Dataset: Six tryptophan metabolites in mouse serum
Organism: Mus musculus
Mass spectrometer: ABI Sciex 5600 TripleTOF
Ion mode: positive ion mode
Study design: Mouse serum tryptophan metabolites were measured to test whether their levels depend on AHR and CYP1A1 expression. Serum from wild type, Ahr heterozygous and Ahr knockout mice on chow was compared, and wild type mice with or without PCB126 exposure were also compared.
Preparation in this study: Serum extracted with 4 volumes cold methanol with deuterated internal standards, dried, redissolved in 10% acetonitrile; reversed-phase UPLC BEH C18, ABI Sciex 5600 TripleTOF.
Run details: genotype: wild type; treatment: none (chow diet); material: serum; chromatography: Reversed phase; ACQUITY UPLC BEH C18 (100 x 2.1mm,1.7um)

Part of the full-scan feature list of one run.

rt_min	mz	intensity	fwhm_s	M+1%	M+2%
10.75	229.143	1.2e3	10	-	-
10.75	71.928	1.1e2	31	-	-
10.75	61.039	9.7e1	10	-	-
10.79	325.162	1.1e3	8	-	-
10.79	970.596	2.4e2	31	-	-
10.84	313.138	9.7e2	13	-	-
10.84	383.203	8.2e2	10	-	-
10.84	331.105	5.6e2	16	-	-
10.88	482.294	1.1e3	13	-	-
10.88	998.778	5.2e2	13	-	-
10.88	807.568	4.6e2	13	72	-
10.88	265.141	4.2e2	13	-	-
10.88	395.166	3.9e2	13	-	-
10.88	653.406	3.3e2	16	-	-
10.88	349.091	3.0e2	21	-	-
10.88	117.933	3.0e2	16	-	-
10.88	964.918	2.7e2	21	-	-
10.88	128.951	2.0e2	44	-	-
10.88	122.963	1.0e2	57	-	-
10.92	988.125	1.0e3	13	-	-
10.92	274.183	9.1e2	13	-	-
10.92	986.797	8.5e2	10	-	-
10.92	353.229	4.0e2	13	-	-
10.92	970.356	3.6e2	18	-	-
10.97	984.811	9.7e2	10	-	-
10.97	393.225	3.2e2	23	-	-
11.01	277.142	8.9e2	10	-	-
11.01	526.293	2.5e2	28	-	-
11.01	697.430	2.0e2	23	-	-
11.01	236.164	1.6e2	28	-	-
11.05	279.153	1.7e2	28	-	-
11.05	233.114	1.6e2	47	-	-
11.10	570.215	3.2e2	16	-	-
11.10	413.265	3.0e2	31	-	-
11.14	533.327	4.3e2	13	-	-
11.18	244.637	9.5e2	13	-	-
11.18	549.237	9.0e2	18	58	-
11.18	503.231	6.6e2	16	-	-
11.18	554.246	3.5e2	16	-	-
11.18	968.470	1.8e2	18	-	-
11.18	283.151	1.8e2	23	-	-
11.18	404.238	1.4e2	23	-	-
11.22	229.143	7.6e2	16	-	-
11.22	560.261	6.4e2	18	-	-
11.22	569.209	4.5e2	21	-	-
11.22	309.166	4.0e2	13	-	-
11.22	397.219	3.2e2	10	-	-
11.22	500.287	2.8e2	13	-	-
11.22	226.180	2.4e2	21	-	-
11.22	162.075	2.1e2	16	-	-
11.22	607.367	2.0e2	16	-	-
11.22	89.939	1.3e2	65	-	-
11.22	190.932	1.1e2	26	-	-
11.22	113.962	1.1e2	21	-	-
11.27	277.140	1.1e3	10	-	-
11.27	251.127	1.0e3	8	-	-
11.27	130.966	6.1e2	83	-	-
11.27	237.147	5.2e2	13	-	-
11.27	673.228	5.0e2	18	-	-
11.27	392.229	3.8e2	18	-	-
11.27	96.960	2.2e2	93	-	-
11.27	426.250	2.1e2	13	-	-
11.27	970.799	2.0e2	18	-	-
11.27	141.957	1.7e2	26	-	-
11.31	369.189	3.7e2	16	-	-
11.31	420.257	3.6e2	18	-	-
11.31	419.164	2.4e2	16	-	-
11.35	936.051	2.4e2	21	-	-
11.35	427.159	1.8e2	16	-	-
11.35	894.268	1.1e2	21	-	-
11.40	780.547	6.8e2	21	-	-
11.48	55.008	1.6e2	98	-	-
11.53	896.433	2.0e2	16	-	-
11.57	497.323	6.5e2	16	-	-
11.57	441.209	2.6e2	16	-	-
11.61	321.130	3.8e2	13	-	-
11.61	335.124	2.9e2	96	-	-
11.61	279.158	2.7e2	21	-	-
11.61	492.291	1.2e2	21	-	-
11.66	321.168	2.9e2	13	-	-
11.66	297.167	2.6e2	10	-	-
11.66	349.198	1.2e2	26	-	-
11.70	158.961	8.1e2	83	-	-
11.70	457.329	6.3e2	18	-	-
11.70	970.486	3.2e2	18	-	-
11.70	409.184	2.2e2	13	-	-
11.70	413.263	1.9e2	21	-	-
11.70	61.039	1.8e2	80	-	-
11.74	237.149	1.0e3	10	-	-
11.74	277.141	5.7e2	16	-	-
11.74	383.202	3.7e2	21	-	-
11.74	481.279	1.7e2	16	-	-
11.74	173.079	1.3e2	39	-	-
11.74	195.100	1.3e2	18	-	-
11.74	949.927	1.1e2	23	-	-
11.79	268.188	9.3e2	10	-	-
11.79	211.168	7.8e2	13	-	-
11.79	193.157	4.5e2	10	-	-
11.79	249.183	1.4e2	34	-	-
11.83	371.206	1.1e3	10	-	-
